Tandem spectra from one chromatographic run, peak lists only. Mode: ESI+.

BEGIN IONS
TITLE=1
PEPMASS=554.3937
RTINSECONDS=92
184.0728 32
478.3277 4
496.3390 100
519.4019 2
554.3925 15
END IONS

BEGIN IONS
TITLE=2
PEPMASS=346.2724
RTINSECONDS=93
91.0572 2
98.9852 20
119.0851 2
133.0982 2
174.9917 11
176.9908 6
251.0005 9
252.9959 12
259.1636 3
283.2702 3
284.0254 2
287.1583 3
302.0320 3
311.2361 2
311.2848 3
311.2966 2
329.0046 45
329.0835 4
329.2161 2
329.2387 5
329.2635 4
346.2749 100
END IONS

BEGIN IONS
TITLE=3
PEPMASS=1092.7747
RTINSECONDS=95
459.2492 6
496.3377 3
518.3208 100
1030.6158 3
1092.7789 52
END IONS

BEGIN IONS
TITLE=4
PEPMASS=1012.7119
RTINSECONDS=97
459.2506 8
496.3359 17
497.3417 3
518.3212 100
519.3239 11
520.3291 5
544.3306 3
764.9756 4
991.6732 11
1011.1554 11
1011.1926 2
END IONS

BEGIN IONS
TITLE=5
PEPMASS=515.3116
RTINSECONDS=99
86.0962 1
104.1080 9
162.9461 2
184.0735 1
236.9834 1
240.0957 2
290.9334 1
313.2726 4
316.9500 1
330.2102 1
419.1883 3
419.2594 1
431.1891 4
475.2111 3
476.7668 1
478.2585 3
478.3305 12
479.3300 1
485.7764 6
486.2707 1
513.6678 1
515.3116 100
END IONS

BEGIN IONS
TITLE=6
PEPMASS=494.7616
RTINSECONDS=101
88.1113 51
184.0769 100
229.0052 8
431.1837 11
435.1767 34
436.1725 34
449.1931 35
473.2709 12
478.2196 60
478.3416 12
END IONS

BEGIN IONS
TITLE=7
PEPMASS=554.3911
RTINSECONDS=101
104.1069 3
184.0726 12
478.3292 8
496.3387 100
554.3925 13
END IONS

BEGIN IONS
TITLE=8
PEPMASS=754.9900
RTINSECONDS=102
104.1063 4
184.0719 8
459.2458 23
478.3287 6
496.3385 83
497.3420 7
518.3208 100
519.3243 8
754.9879 24
END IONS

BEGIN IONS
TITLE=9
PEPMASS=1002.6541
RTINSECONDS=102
184.0707 1
459.2442 1
478.3274 1
496.3385 12
510.3555 1
518.3191 9
991.6727 43
992.6763 7
1002.6564 100
END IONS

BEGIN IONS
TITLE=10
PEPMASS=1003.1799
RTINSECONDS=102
104.1071 3
184.0726 4
459.2480 5
478.3282 4
496.3378 41
497.3401 14
510.3561 4
518.3194 23
519.3220 8
755.4869 5
991.6658 100
992.6750 95
993.6733 11
END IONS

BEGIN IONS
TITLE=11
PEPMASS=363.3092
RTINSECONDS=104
84.0838 4
89.0599 13
133.0852 24
139.0442 5
149.0209 7
151.0980 10
177.1130 6
195.1222 85
238.1493 5
243.1072 4
251.0505 5
280.2011 29
281.1756 29
303.2151 53
304.2250 5
306.2112 4
321.2101 4
328.2021 5
328.2657 4
346.0182 16
346.1852 4
363.3042 100
END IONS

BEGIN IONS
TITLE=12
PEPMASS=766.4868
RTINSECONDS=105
104.1075 3
313.2744 3
459.2484 24
460.2523 10
496.3414 6
518.3191 100
519.3235 48
520.3306 4
522.3555 3
528.3226 6
544.3395 4
583.3571 3
686.5453 10
706.4113 3
766.4881 63
END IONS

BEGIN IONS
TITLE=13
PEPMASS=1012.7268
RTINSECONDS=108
459.2488 3
485.2618 9
496.3376 32
504.3441 2
518.3188 47
519.3273 5
520.3231 2
522.3542 100
544.3356 99
545.3308 6
546.3346 3
788.9962 3
789.5045 2
1012.7120 60
END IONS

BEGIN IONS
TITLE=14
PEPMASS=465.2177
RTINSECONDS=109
119.0839 8
131.0863 5
145.1006 3
149.0495 2
165.0455 4
167.0610 4
197.0707 10
220.1262 27
222.1435 3
223.1474 9
225.0659 6
235.1459 100
237.1655 23
281.1083 9
299.1251 4
313.1349 8
331.1445 47
412.3325 6
430.3394 3
447.3515 3
448.3381 8
465.2193 28
END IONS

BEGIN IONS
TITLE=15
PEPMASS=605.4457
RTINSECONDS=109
325.2112 100
522.3578 6
605.4384 42
END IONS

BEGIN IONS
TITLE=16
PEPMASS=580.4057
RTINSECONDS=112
104.1072 2
184.0732 12
504.3452 7
522.3560 100
580.4050 19
END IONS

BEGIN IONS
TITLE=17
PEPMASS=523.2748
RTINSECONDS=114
86.0976 4
104.1078 21
105.1108 6
124.9997 6
166.0619 2
184.0733 100
185.0761 30
258.1092 2
340.2928 5
446.2754 3
505.3486 56
521.6906 3
END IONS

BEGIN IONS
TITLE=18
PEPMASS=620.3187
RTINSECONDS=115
100.1158 1
104.1082 3
162.9463 1
184.0743 6
213.0520 1
236.9819 1
259.0123 2
282.0400 1
321.2122 3
409.1134 1
445.2038 3
457.2041 4
465.1821 10
501.2348 2
504.2796 6
521.2404 3
533.3359 1
560.3027 10
602.4793 1
620.3202 100
END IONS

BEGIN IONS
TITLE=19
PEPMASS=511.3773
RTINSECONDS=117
86.0976 3
104.1074 17
105.1101 5
124.9999 5
184.0730 100
185.0760 31
328.2943 5
434.2754 2
493.3494 43
END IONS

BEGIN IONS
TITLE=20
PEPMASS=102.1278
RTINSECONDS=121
58.0679 9
60.0479 47
60.0835 14
72.0842 3
74.0995 7
102.1295 100
END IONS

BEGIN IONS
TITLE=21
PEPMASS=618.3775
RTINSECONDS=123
88.0767 2
88.1135 27
119.0844 2
133.0671 1
263.1276 1
397.1994 2
411.1763 1
531.2709 7
533.3300 1
618.3734 100
END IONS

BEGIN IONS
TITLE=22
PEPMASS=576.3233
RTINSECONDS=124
88.1131 18
119.0855 15
133.0641 3
235.1514 1
237.1625 1
263.1273 6
307.1163 2
397.2018 6
411.1810 3
433.1548 2
520.3375 1
531.2747 40
576.3267 100
END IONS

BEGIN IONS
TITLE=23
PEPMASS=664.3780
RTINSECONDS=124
119.0475 2
132.1371 4
133.0628 3
133.0970 2
133.1426 2
184.0714 15
217.1214 2
259.1770 4
265.1181 3
295.1142 9
407.2494 2
471.2422 5
517.2231 21
527.2828 4
527.3062 2
531.2710 6
532.3365 25
535.2382 13
591.2954 7
604.3295 2
647.1946 4
647.3585 100
END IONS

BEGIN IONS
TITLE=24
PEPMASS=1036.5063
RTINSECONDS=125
119.0857 4
263.1283 2
307.1181 2
397.2010 6
411.1804 3
506.3618 3
531.2747 100
548.3011 42
1036.5123 27
END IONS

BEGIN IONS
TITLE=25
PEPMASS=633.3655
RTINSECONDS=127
101.1084 5
102.1282 12
103.0872 5
103.1326 3
119.0847 3
143.1530 3
295.1948 10
377.1961 11
531.2741 6
533.2896 4
534.2881 4
551.4349 9
573.4159 100
615.4251 5
616.1749 8
END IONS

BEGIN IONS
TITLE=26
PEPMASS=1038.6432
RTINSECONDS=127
119.0857 3
397.2002 2
398.2036 4
506.3579 3
507.3634 3
508.3755 100
531.2706 26
532.2761 53
533.2797 44
548.3000 14
549.3029 27
550.3056 22
1038.6396 17
END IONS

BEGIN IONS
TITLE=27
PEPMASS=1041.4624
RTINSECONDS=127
510.3543 49
511.3576 37
553.2547 100
1041.4615 33
END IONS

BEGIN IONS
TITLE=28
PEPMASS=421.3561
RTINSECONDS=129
89.0593 6
143.1563 12
239.1489 35
279.2162 95
294.2322 6
301.2137 6
320.2457 15
321.1423 8
321.2298 10
339.2435 28
349.2033 7
361.2210 100
377.2371 7
379.2357 12
380.1765 17
380.2589 5
380.2754 18
380.2999 5
386.2997 7
386.3420 7
403.3274 11
403.3727 14
END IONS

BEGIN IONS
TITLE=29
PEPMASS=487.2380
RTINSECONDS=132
133.0441 1
149.0368 1
151.0509 4
197.0131 1
217.0968 13
225.0686 1
235.1088 29
281.0691 18
300.0259 1
319.1297 1
427.2261 1
427.2864 1
444.2562 3
469.2220 1
470.3982 2
487.2361 100
END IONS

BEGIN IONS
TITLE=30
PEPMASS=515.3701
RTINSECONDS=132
247.1648 11
263.1696 1
265.1771 19
273.1822 14
291.1921 7
293.2152 1
395.2516 1
411.1704 1
411.1831 1
434.4056 2
444.3899 1
452.4402 1
455.1745 1
455.3049 1
456.2878 1
456.3210 1
462.3895 1
480.4276 2
498.3862 1
498.4180 2
498.4460 1
515.3683 100
END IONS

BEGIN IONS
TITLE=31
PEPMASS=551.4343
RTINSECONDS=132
119.0852 9
120.0894 4
237.1633 3
238.1710 3
295.1941 100
313.2040 3
399.2084 2
400.2126 2
414.1960 2
534.2850 53
551.4344 85
END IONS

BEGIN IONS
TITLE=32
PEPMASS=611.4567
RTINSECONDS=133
184.0703 2
279.2315 7
280.2352 7
295.1937 100
313.2004 3
355.2144 9
404.3576 5
524.3683 8
540.4484 3
551.4318 90
558.4592 15
576.4666 36
594.4787 33
END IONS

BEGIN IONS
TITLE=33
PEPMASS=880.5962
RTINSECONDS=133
119.0847 5
151.0966 4
333.2996 6
350.3267 9
397.2015 12
411.1765 3
531.2698 100
546.3506 6
547.3625 7
548.2969 46
553.2531 2
760.5074 6
818.5402 6
820.5389 9
820.5847 6
862.5292 3
863.5849 4
END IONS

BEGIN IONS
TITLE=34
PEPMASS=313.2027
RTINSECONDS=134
91.0552 49
102.0963 2
149.0225 59
205.0858 21
239.0664 3
295.1933 100
296.2209 7
296.2636 4
END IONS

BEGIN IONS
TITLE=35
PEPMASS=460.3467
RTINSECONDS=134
119.0850 4
232.1466 2
240.0928 3
279.2220 7
280.2228 12
295.1906 2
296.1966 3
299.1879 18
302.2245 3
323.2262 2
339.2490 2
340.2458 3
359.2094 14
359.2311 4
399.2867 2
400.2845 7
400.3117 2
400.3244 2
415.2142 3
425.3584 12
443.3959 3
460.3501 100
END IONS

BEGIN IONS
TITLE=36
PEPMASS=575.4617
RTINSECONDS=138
59.0633 2
279.2351 5
323.2802 6
403.3501 4
416.2146 1
425.3291 4
427.3481 1
445.3322 2
447.3425 6
461.3505 3
487.2757 4
493.3568 1
515.2757 1
515.3404 4
521.4424 1
539.4381 3
539.4645 1
543.3950 3
546.3413 7
557.3886 8
557.4575 21
575.4667 100
END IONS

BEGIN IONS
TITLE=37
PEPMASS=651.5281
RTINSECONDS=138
59.0648 9
125.0005 3
184.0731 69
185.0757 17
219.1684 2
564.4124 6
593.4510 4
613.4473 3
615.4659 4
633.4444 2
634.3807 6
651.5267 100
END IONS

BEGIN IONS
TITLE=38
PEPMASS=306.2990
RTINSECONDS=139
89.0610 36
107.0714 100
219.1748 2
227.2078 2
289.2773 60
306.3018 36
END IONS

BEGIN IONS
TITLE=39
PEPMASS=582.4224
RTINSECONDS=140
184.0729 33
300.2878 4
506.3572 5
524.3704 100
529.4217 2
565.4446 4
END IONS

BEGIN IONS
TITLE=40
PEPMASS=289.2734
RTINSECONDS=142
57.0809 3
107.0710 47
171.1326 9
212.1306 5
230.2196 10
254.2025 16
254.2169 45
271.1694 17
272.1825 11
272.2489 44
272.2733 22
289.2777 100
END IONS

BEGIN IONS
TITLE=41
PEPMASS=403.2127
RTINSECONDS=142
284.2614 1
321.2101 72
343.1946 5
343.2138 2
362.2411 8
403.2118 100
END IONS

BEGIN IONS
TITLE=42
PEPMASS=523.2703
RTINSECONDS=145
59.0635 13
88.1110 4
105.1096 4
184.0723 56
185.0752 15
258.1092 6
327.1982 6
335.1308 5
339.2945 6
403.1866 7
403.2121 45
435.1516 4
451.3892 15
463.2290 24
469.3896 11
487.4165 8
505.3215 6
505.3448 12
505.3699 4
505.4302 51
506.3579 8
523.2660 100
END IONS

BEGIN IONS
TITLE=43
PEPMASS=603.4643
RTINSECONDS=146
321.2098 100
603.4672 70
END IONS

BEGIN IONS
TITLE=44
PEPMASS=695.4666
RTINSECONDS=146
59.0631 4
100.1126 2
104.1072 10
203.0102 2
262.0815 6
412.1942 3
487.2840 7
524.3580 2
524.3737 3
524.8058 2
546.3442 2
547.3528 5
554.3330 100
554.8322 21
562.3222 10
580.5379 9
605.1948 7
635.2787 5
635.4554 7
661.2275 4
664.2762 3
695.4687 46
END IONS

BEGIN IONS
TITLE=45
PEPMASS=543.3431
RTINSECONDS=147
86.0977 1
104.1075 10
162.9478 2
184.0732 1
192.9552 1
236.9798 1
240.1011 2
260.9217 1
323.2261 1
329.2043 1
341.3081 4
447.2235 2
459.2169 4
484.2760 1
503.2356 2
504.8027 2
506.2872 3
506.3606 13
507.3708 1
513.8041 6
541.6126 1
543.3439 100
END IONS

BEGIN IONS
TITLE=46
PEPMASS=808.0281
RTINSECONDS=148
487.2787 21
546.3504 100
547.3542 6
808.0323 23
END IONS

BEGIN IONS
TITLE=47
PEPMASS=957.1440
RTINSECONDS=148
104.1074 4
471.3072 1
487.2780 9
524.3986 1
546.3533 42
547.3673 4
562.3219 1
616.1653 2
786.9852 2
802.4149 2
815.9801 5
816.0180 16
816.0624 4
816.5126 8
816.5290 2
901.4578 3
957.1430 100
END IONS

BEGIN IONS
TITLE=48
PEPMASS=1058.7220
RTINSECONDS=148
487.2803 2
506.3646 1
524.3723 15
525.3605 2
526.3701 1
527.3752 1
538.3847 2
546.3517 9
1047.7329 52
1048.7355 4
1058.7167 100
END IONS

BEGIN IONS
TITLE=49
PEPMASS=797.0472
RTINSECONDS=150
104.1078 3
184.0726 4
487.2788 14
506.3572 5
524.3701 74
525.3714 4
546.3509 100
547.3575 7
737.2733 3
797.0353 25
END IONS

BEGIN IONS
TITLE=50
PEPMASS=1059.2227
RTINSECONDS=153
104.1066 2
422.3344 3
423.2607 4
487.2751 3
524.3764 7
525.3698 2
529.3886 4
538.3943 2
546.3531 15
547.3573 3
599.8165 7
637.3033 2
659.2944 5
917.9608 45
918.4453 7
918.4767 11
935.5648 2
1047.6967 2
1047.7208 7
1048.7383 10
1049.6710 4
1059.2180 100
END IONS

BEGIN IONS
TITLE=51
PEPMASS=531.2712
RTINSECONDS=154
117.0694 1
119.0858 50
133.0648 10
135.0813 1
235.1488 3
237.1635 1
243.0991 2
261.1143 1
263.1272 8
279.1215 1
307.1169 4
397.2015 9
411.1800 7
531.2736 100
END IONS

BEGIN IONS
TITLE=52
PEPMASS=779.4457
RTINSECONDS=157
143.1171 5
143.1542 100
628.2888 2
637.3073 2
638.3060 2
659.2862 9
719.2928 15
737.2961 2
738.2438 7
762.3636 5
779.4413 42
END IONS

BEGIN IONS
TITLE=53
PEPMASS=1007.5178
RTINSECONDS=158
88.1124 4
369.2960 8
370.2995 10
371.2377 2
371.3032 5
525.1803 3
581.2437 14
637.3016 100
638.3048 10
654.3289 20
655.3336 5
659.2906 5
724.4055 70
725.4125 7
947.5148 12
1007.5126 19
END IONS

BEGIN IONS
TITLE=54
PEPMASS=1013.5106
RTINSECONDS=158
100.1150 2
376.3143 8
377.3015 5
377.3191 7
581.2355 11
637.3037 94
638.3033 10
638.3281 4
654.3236 25
655.3352 3
659.2863 39
736.4077 100
737.4135 11
893.2596 4
953.5009 3
974.4243 3
974.9275 47
975.3998 4
975.4374 6
1013.5180 42
END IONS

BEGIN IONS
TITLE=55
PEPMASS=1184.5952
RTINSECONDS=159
119.0860 3
307.1161 2
397.2000 6
411.1808 3
531.2727 100
548.2972 9
637.3030 13
654.3294 5
1184.5950 47
END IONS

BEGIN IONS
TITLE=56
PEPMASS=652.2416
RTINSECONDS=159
184.0711 4
635.2864 100
635.3627 3
END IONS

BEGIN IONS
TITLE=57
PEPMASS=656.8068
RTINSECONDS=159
337.0219 2
525.1787 8
526.1810 2
527.1860 7
528.1898 3
581.2417 32
582.2504 7
583.2458 34
584.2488 15
637.3024 100
638.3083 7
639.3105 78
640.3160 59
648.2925 3
654.3306 13
656.8095 28
END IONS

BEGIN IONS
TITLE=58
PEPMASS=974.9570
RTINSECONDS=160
525.1838 2
581.2463 16
582.2474 3
637.3030 100
638.3071 16
639.3190 3
640.3052 4
641.3144 2
654.3314 20
655.3350 4
659.2893 83
660.2871 10
966.4467 4
971.8449 2
974.9559 86
END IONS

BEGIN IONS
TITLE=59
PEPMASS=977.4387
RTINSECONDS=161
341.2777 3
553.2568 8
619.4769 4
638.3156 3
659.2871 93
659.7997 4
660.2902 15
661.2870 3
695.3681 2
696.3734 4
917.3411 2
917.4041 2
977.4363 100
END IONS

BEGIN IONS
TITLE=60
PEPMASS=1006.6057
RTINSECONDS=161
353.3399 4
369.2961 100
370.3017 59
554.2551 2
637.3051 11
654.3261 3
725.4117 2
736.2776 5
946.4756 4
946.5199 13
1006.5969 50
END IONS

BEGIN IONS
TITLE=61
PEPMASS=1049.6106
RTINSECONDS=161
303.2331 2
413.2673 10
413.3213 100
487.2698 6
519.3990 56
546.3373 5
547.3488 6
553.2570 15
659.2799 4
659.3005 10
724.4108 4
737.4057 4
737.4244 3
929.5240 2
989.5472 3
1013.5959 3
1049.6177 21
END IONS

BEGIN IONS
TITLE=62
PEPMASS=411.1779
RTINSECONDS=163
59.0637 18
100.1123 14
105.0734 4
133.0643 100
135.0770 16
197.1190 6
243.1064 17
310.1660 13
310.2144 57
324.1889 12
337.1858 4
337.2804 16
349.1551 12
351.2086 20
369.1908 4
370.2316 8
393.3646 8
394.2637 9
END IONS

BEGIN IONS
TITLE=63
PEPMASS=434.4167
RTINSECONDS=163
88.0779 4
88.1129 92
100.1074 3
211.0749 3
265.2453 2
322.0294 2
333.1239 3
351.2086 3
378.0927 4
381.3328 2
399.3139 6
399.3300 4
399.3759 5
416.3587 5
417.2252 14
417.3379 10
417.3773 2
434.4201 100
END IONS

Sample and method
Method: positive mode
Run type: pooled QC
Title: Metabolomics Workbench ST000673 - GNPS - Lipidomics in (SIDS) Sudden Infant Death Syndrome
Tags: Metabolomics Workbench, ST000673, MS analysis
